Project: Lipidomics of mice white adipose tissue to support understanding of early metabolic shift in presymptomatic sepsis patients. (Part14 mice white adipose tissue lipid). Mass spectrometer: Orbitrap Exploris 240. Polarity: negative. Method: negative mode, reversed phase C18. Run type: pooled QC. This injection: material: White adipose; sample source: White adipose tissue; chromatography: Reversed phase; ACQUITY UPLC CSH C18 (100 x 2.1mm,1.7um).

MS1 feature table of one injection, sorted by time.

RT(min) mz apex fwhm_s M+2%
1.11 553.048 5.0e5 5 -
1.11 547.938 3.4e5 5 -
1.12 419.050 2.3e6 3 20
1.12 535.019 1.9e6 5 15
1.12 515.957 1.4e6 6 -
1.12 519.995 8.8e5 6 -
1.12 860.066 8.8e5 3 -
1.12 850.037 6.9e5 3 83
1.12 544.997 5.5e5 5 -
1.12 509.966 5.0e5 5 -
1.12 534.969 4.5e5 5 43
1.12 547.073 4.3e5 5 40
1.12 543.915 4.2e5 3 83
1.12 600.007 3.5e5 6 -
1.12 904.111 3.0e5 4 69
1.12 571.053 3.0e5 5 -
1.12 589.980 2.8e5 3 -
1.12 549.010 2.8e5 5 -
1.13 476.278 4.5e5 6 -
1.14 551.983 1.9e6 7 54
1.14 533.059 1.5e6 8 27
1.14 562.012 1.4e6 7 25
1.14 528.273 5.8e5 3 -
1.15 447.972 2.9e5 10 35
1.17 609.038 2.3e6 3 31
1.17 617.934 7.8e5 3 88
1.17 627.963 4.9e5 3 77
1.17 581.043 3.2e5 3 26
1.17 621.929 2.8e5 3 -
1.18 599.060 2.9e5 3 28
1.19 551.051 5.5e5 3 -
1.20 581.957 1.0e6 5 -
1.20 583.955 5.7e5 9 -
1.20 591.986 4.8e5 6 -
1.22 297.047 1.8e6 3 -
1.22 298.047 3.1e5 3 -
1.24 626.002 1.6e6 5 69
1.24 636.031 1.2e6 5 42
1.24 607.077 1.2e6 5 30
1.24 221.025 2.8e5 16 -
1.27 489.051 2.7e6 4 20
1.27 507.975 2.4e6 4 54
1.27 518.004 1.1e6 5 -
1.27 497.946 9.7e5 4 79
1.27 283.031 6.3e5 3 -
1.28 563.033 1.2e6 4 26
1.28 571.929 6.2e5 4 -
1.28 573.926 6.0e5 4 31
1.28 205.840 3.1e5 12 -
1.29 207.837 3.6e5 11 -
1.29 215.868 3.0e5 12 -
1.30 210.950 6.2e5 16 -
1.30 219.845 5.6e5 12 -
1.30 473.282 4.6e5 4 -
1.30 221.842 4.3e5 12 -
1.31 206.973 2.5e6 17 -
1.31 256.955 5.4e5 16 -
1.34 567.349 4.8e5 5 -
1.34 560.017 3.4e5 3 -
1.35 579.064 2.4e6 3 -
1.35 597.988 1.4e6 4 53
1.35 591.955 1.2e6 3 16
1.35 927.197 1.2e6 3 56
1.35 526.091 9.0e5 3 27
1.35 510.101 7.6e5 3 -
1.35 551.069 6.7e5 3 26
1.35 417.135 6.6e5 3 -
1.35 818.179 5.5e5 3 50
1.35 511.098 5.5e5 3 -
1.35 549.988 5.1e5 4 -
1.35 582.063 3.5e5 3 -
1.35 436.059 3.0e5 3 -
1.35 630.000 2.9e5 5 -
1.35 979.114 2.9e5 2 -
1.35 1054.127 2.8e5 3 81
1.36 904.111 1.7e6 3 67
1.36 653.083 4.3e5 4 25
1.36 507.062 4.1e5 3 -
1.37 828.112 5.6e5 3 56
1.37 525.986 4.4e5 5 -
1.37 530.024 2.9e5 5 -
1.38 571.929 2.6e6 3 97
1.38 511.962 2.5e6 6 82
1.38 515.956 6.8e5 5 -
1.38 966.077 5.1e5 4 -
1.38 423.074 3.0e5 4 -
1.40 298.047 1.6e6 6 -
1.40 962.098 1.6e6 2 -
1.40 226.007 1.2e6 3 -
1.40 902.132 1.1e6 3 -
1.40 299.043 1.1e6 5 -
1.40 227.004 9.7e5 3 -
1.40 483.041 3.5e5 3 -
1.41 608.040 2.6e6 8 -
1.41 1015.124 2.6e6 7 35
1.41 622.092 3.7e5 7 -
1.41 431.033 3.3e5 4 -
1.41 605.044 3.2e5 7 -
1.41 629.989 2.9e5 5 -
1.42 566.346 2.0e6 4 -
1.42 203.087 1.4e6 5 -
1.42 497.092 1.3e6 5 49
1.42 487.112 9.9e5 5 21
1.42 452.278 8.6e5 4 -
1.42 627.067 7.9e5 7 41
1.42 561.040 6.6e5 5 -
1.42 533.118 4.8e5 5 -
1.42 549.091 3.9e5 7 -
1.42 1438.272 3.8e5 5 -
1.42 502.859 3.8e5 6 -
1.42 658.020 3.7e5 7 -
1.42 620.092 3.5e5 7 -
1.42 623.090 3.3e5 4 -
1.42 1021.158 3.2e5 5 -
1.42 285.065 3.0e5 5 -
1.43 993.202 2.9e6 5 83
1.43 507.121 2.0e6 4 21
1.43 445.084 1.9e6 3 18
1.43 599.984 1.9e6 3 -
1.43 419.050 1.4e6 3 -
1.43 491.090 1.1e6 3 12
1.43 656.020 9.8e5 7 -
1.43 608.013 8.9e5 3 -
1.43 526.090 7.7e5 4 -
1.43 377.038 7.6e5 3 -
1.43 301.006 5.5e5 3 -
1.43 502.069 4.8e5 4 -
1.43 674.026 4.6e5 7 -
1.43 610.014 4.5e5 6 -
1.43 523.061 3.9e5 5 -
1.43 201.071 3.3e5 5 -
1.45 590.042 1.1e6 5 37
1.45 544.038 7.8e5 5 22
1.45 974.154 7.2e5 6 -
1.45 647.990 7.1e5 7 -
1.45 604.043 6.8e5 8 -
1.45 621.092 6.1e5 7 -
1.45 983.121 6.0e5 4 -
1.45 621.957 5.7e5 8 -
1.45 645.072 4.8e5 7 -
1.45 203.074 4.3e5 5 -
1.45 1022.152 3.9e5 5 -
1.45 663.997 3.6e5 7 -
1.46 583.985 6.8e5 7 -
1.46 1439.274 4.7e5 5 -
1.46 610.038 3.1e5 4 -
1.46 593.097 3.0e5 8 -
1.47 493.069 1.4e6 4 22
1.47 657.021 4.3e5 7 -
1.47 551.087 3.8e5 7 -
1.48 645.992 9.1e5 8 -
1.48 594.014 8.7e5 8 -
1.48 623.955 6.7e5 7 50
1.48 619.016 4.2e5 8 -
1.49 589.978 1.9e6 8 -
1.49 678.978 1.2e6 3 -
1.49 485.338 7.1e5 4 -
1.49 608.987 4.9e5 8 -
1.50 387.097 7.3e5 4 16
1.50 478.294 6.6e5 5 -
1.50 357.014 3.0e5 10 -
1.51 521.991 3.2e5 10 -
1.52 581.958 1.4e6 5 60
1.52 591.987 8.9e5 5 34
1.52 299.026 6.4e5 5 17
1.52 666.004 5.2e5 3 39
1.52 426.103 5.2e5 4 72
1.52 462.080 3.3e5 3 -
1.53 563.033 1.7e6 5 30
1.53 637.053 1.3e6 4 33
1.53 433.103 1.1e6 12 -
1.53 655.977 9.2e5 4 73
1.53 549.070 7.6e5 5 23
1.53 645.948 5.6e5 3 83
1.54 571.929 6.8e5 5 82
1.54 557.967 3.0e5 5 81
1.55 627.982 1.7e6 4 65
1.55 609.060 1.7e6 3 38
1.55 638.011 9.5e5 4 41
1.55 575.070 8.1e5 4 -
1.56 521.083 2.3e6 5 29
1.57 493.069 2.4e6 3 23
1.57 663.958 2.1e6 4 86
1.57 653.086 1.5e6 5 -
1.57 371.066 1.4e6 4 21
1.57 609.036 1.2e6 4 20
1.57 667.953 7.1e5 5 20
1.57 585.099 7.0e5 5 33
1.57 1054.127 6.4e5 5 92
1.57 617.934 5.9e5 4 83
1.57 1132.105 4.1e5 3 95
1.57 602.089 3.9e5 5 31
1.58 673.987 2.9e6 4 63
1.58 684.015 1.6e6 4 35
1.58 677.983 4.8e5 4 -
1.62 436.283 6.7e5 5 -
1.63 207.837 3.4e5 26 -
1.63 205.840 3.4e5 27 -
1.64 210.950 6.2e5 30 -
1.66 700.021 1.5e6 4 66
1.66 681.096 1.1e6 4 39
1.66 710.049 9.3e5 4 42
1.67 478.134 1.6e6 4 63
1.67 655.976 1.2e6 7 -
1.67 299.026 8.4e5 7 -
1.67 666.005 8.0e5 7 34
1.67 488.163 6.6e5 4 29
1.67 498.192 4.2e5 4 -
1.67 469.239 3.1e5 3 -
1.68 691.953 1.8e6 3 89
1.68 701.982 1.5e6 3 75
1.68 521.083 1.4e6 4 27
1.68 695.948 6.0e5 4 20
1.68 712.010 5.1e5 3 37
1.68 683.921 3.8e5 4 46
1.68 681.924 3.4e5 4 -
1.68 716.034 3.0e5 4 70
1.72 637.054 1.5e6 6 34
1.72 431.123 1.4e6 4 18
1.72 547.092 1.2e6 4 26
1.72 566.017 8.6e5 4 51
1.72 657.974 8.3e5 7 -
1.72 645.948 7.8e5 6 92
1.72 555.988 7.0e5 4 81
1.72 477.129 3.9e5 4 -
1.73 533.040 1.0e6 4 22
1.73 541.936 3.5e5 4 76
1.74 551.965 5.7e5 4 59
1.74 561.994 3.2e5 4 23
1.75 514.111 6.5e5 4 99
1.76 636.031 2.5e6 4 -
1.78 606.038 2.6e6 9 32
1.78 579.083 1.3e6 9 14
1.78 588.979 6.8e5 6 -
1.78 589.976 5.3e5 6 -
1.79 594.014 3.5e5 6 -
1.81 502.027 2.6e6 4 16
1.81 481.969 1.7e6 5 69
1.81 445.079 7.8e5 5 -
1.81 256.955 5.1e5 30 -
1.81 541.981 4.8e5 5 57
1.81 440.027 4.8e5 4 20
1.81 485.963 3.6e5 4 -
1.82 516.079 4.2e5 5 -
1.82 506.050 4.0e5 4 48
1.82 552.009 3.2e5 4 22
1.83 655.060 1.0e6 5 39
1.83 673.985 7.9e5 5 74
1.83 661.979 7.5e5 4 72
1.83 563.069 4.3e5 4 24
1.83 203.087 3.8e5 7 -
1.83 581.994 3.5e5 7 75
1.84 637.030 1.1e6 5 -
1.84 672.009 4.4e5 4 -
1.85 638.028 8.5e5 5 18
1.85 663.958 5.0e5 5 108
1.86 449.043 1.8e6 3 22
1.86 371.066 1.4e6 9 18
1.86 651.107 1.4e6 3 12
1.86 573.090 1.0e6 4 55
1.86 653.081 9.2e5 3 -
1.86 519.103 5.6e5 3 22
1.86 600.109 5.0e5 3 25
1.86 684.013 4.2e5 5 56
1.86 493.069 4.0e5 3 34
1.87 438.059 1.1e6 3 93
1.87 521.082 1.1e6 3 31
1.87 567.088 1.0e6 3 35
1.87 406.145 4.1e5 3 -
1.87 448.087 4.1e5 3 61
1.87 235.926 3.3e5 30 -
1.87 595.101 3.1e5 3 -
1.87 442.052 3.1e5 4 -
1.87 725.126 2.9e5 4 -
1.88 300.026 1.2e6 3 -
1.88 301.023 7.5e5 3 -
1.89 666.005 1.5e6 5 39
1.89 523.061 6.8e5 4 34
1.89 727.100 3.6e5 7 47
1.89 659.972 2.8e5 7 -
1.90 657.974 1.2e6 7 -
1.90 712.027 3.0e5 4 46
1.91 568.362 2.3e6 5 7
1.92 206.973 2.6e6 29 -
1.92 221.842 3.7e5 27 -
1.92 221.025 3.0e5 28 -
1.94 219.845 5.5e5 27 -
1.94 215.868 3.0e5 24 -
1.96 596.009 2.0e6 5 52
1.96 577.085 2.0e6 5 27
1.96 655.976 1.9e6 7 -
1.96 637.053 1.8e6 7 32
1.96 645.948 9.0e5 3 90
1.96 585.981 8.6e5 5 97
1.96 658.974 5.3e5 7 -
1.98 683.055 9.6e5 8 -
1.98 695.976 8.7e5 5 -
1.98 722.008 7.1e5 10 -
1.98 1050.168 5.7e5 3 -
1.98 658.004 4.9e5 10 -
1.98 695.110 4.0e5 10 -
1.98 623.109 3.6e5 8 -
1.99 663.995 3.0e6 10 -
1.99 507.121 1.4e6 4 -
1.99 697.973 1.1e6 5 44
1.99 300.026 1.0e6 4 -
1.99 730.039 7.2e5 8 -
1.99 301.023 7.0e5 5 -
1.99 721.011 5.4e5 10 -
1.99 683.005 4.7e5 6 -
1.99 719.091 4.6e5 10 -
1.99 685.003 3.9e5 5 -
1.99 432.033 3.0e5 6 -
2.00 1141.239 3.0e6 5 103
2.00 573.109 2.2e6 7 27
2.00 203.087 1.6e6 6 -
2.00 243.061 3.8e5 3 -
2.00 434.871 3.6e5 8 -
2.00 703.084 3.5e5 8 -
2.00 810.014 2.9e5 6 -
2.01 480.309 2.0e6 5 -
2.01 298.047 2.0e6 5 -
2.01 561.131 2.0e6 5 41
2.01 607.137 1.8e6 5 34
2.01 447.064 9.6e5 7 25
2.01 359.084 8.2e5 5 -
2.01 521.083 7.5e5 5 -
2.01 668.033 7.1e5 10 -
2.01 1122.192 6.9e5 6 -
2.01 203.074 5.4e5 5 -
2.01 201.071 5.0e5 5 -
2.01 615.118 3.6e5 5 89
2.01 315.057 3.6e5 4 -
2.01 681.024 3.3e5 7 -
2.01 1126.266 3.1e5 5 -
2.02 299.043 1.4e6 5 -
2.02 285.065 7.9e5 5 -
2.02 635.059 7.8e5 6 -
2.02 431.032 7.7e5 5 -
2.02 664.061 6.8e5 7 -
2.02 665.063 6.2e5 5 -
2.02 606.140 5.8e5 4 -
2.02 560.135 5.1e5 5 -
2.02 243.053 4.8e5 5 -
2.02 656.101 4.3e5 9 -
2.02 732.038 3.6e5 8 -
2.02 227.022 3.5e5 5 -
2.02 357.014 3.3e5 6 -
2.02 693.035 3.2e5 10 -
2.02 1131.183 2.9e5 5 -
2.03 666.061 5.2e5 6 -
2.03 748.045 4.9e5 8 -
2.03 665.993 4.8e5 8 -
2.03 684.054 4.2e5 5 -
2.03 618.057 3.6e5 6 -
2.03 625.030 3.1e5 6 -
2.03 564.130 3.0e5 4 -
2.04 327.233 1.1e6 3 -
2.04 720.011 8.8e5 10 -
2.04 675.025 6.7e5 11 -
2.04 701.086 6.0e5 8 -
2.04 889.369 5.6e5 3 -
2.04 731.039 4.4e5 8 -
2.04 625.105 4.3e5 9 -
2.04 317.072 4.3e5 5 -
2.04 693.134 4.2e5 5 -
2.04 873.399 3.2e5 3 -
2.04 962.291 3.1e5 3 -
2.04 242.061 3.0e5 5 -
2.06 454.134 7.5e5 3 -
2.06 649.089 6.4e5 4 -
2.06 433.012 6.2e5 4 -
2.06 451.022 5.7e5 5 -
2.06 456.131 4.4e5 3 -
2.06 492.108 3.8e5 3 -
2.06 490.111 3.2e5 3 -
2.07 595.101 1.1e6 4 -
2.07 852.231 3.8e5 3 -
2.07 834.308 3.3e5 2 -
2.08 727.105 1.1e6 5 37
2.08 712.029 9.7e5 5 51
2.08 678.062 4.3e5 10 -
2.08 723.009 3.1e5 10 -
2.09 674.024 1.7e6 10 -
2.09 701.999 1.0e6 5 91
2.09 683.078 6.2e5 3 -
2.09 684.079 4.8e5 4 -
2.09 685.077 4.4e5 3 25
2.11 585.981 4.3e5 3 -
2.11 655.976 3.6e5 3 -
2.11 1050.168 3.5e5 3 89
2.11 587.978 3.4e5 3 -
2.12 577.084 1.1e6 3 31
2.12 596.009 1.0e6 3 60
2.12 606.038 5.1e5 4 -
2.12 256.955 3.6e5 4 -
2.12 210.950 3.6e5 5 -
2.12 219.845 2.9e5 3 -
2.13 494.105 7.2e5 2 -
2.13 785.092 4.5e5 3 -
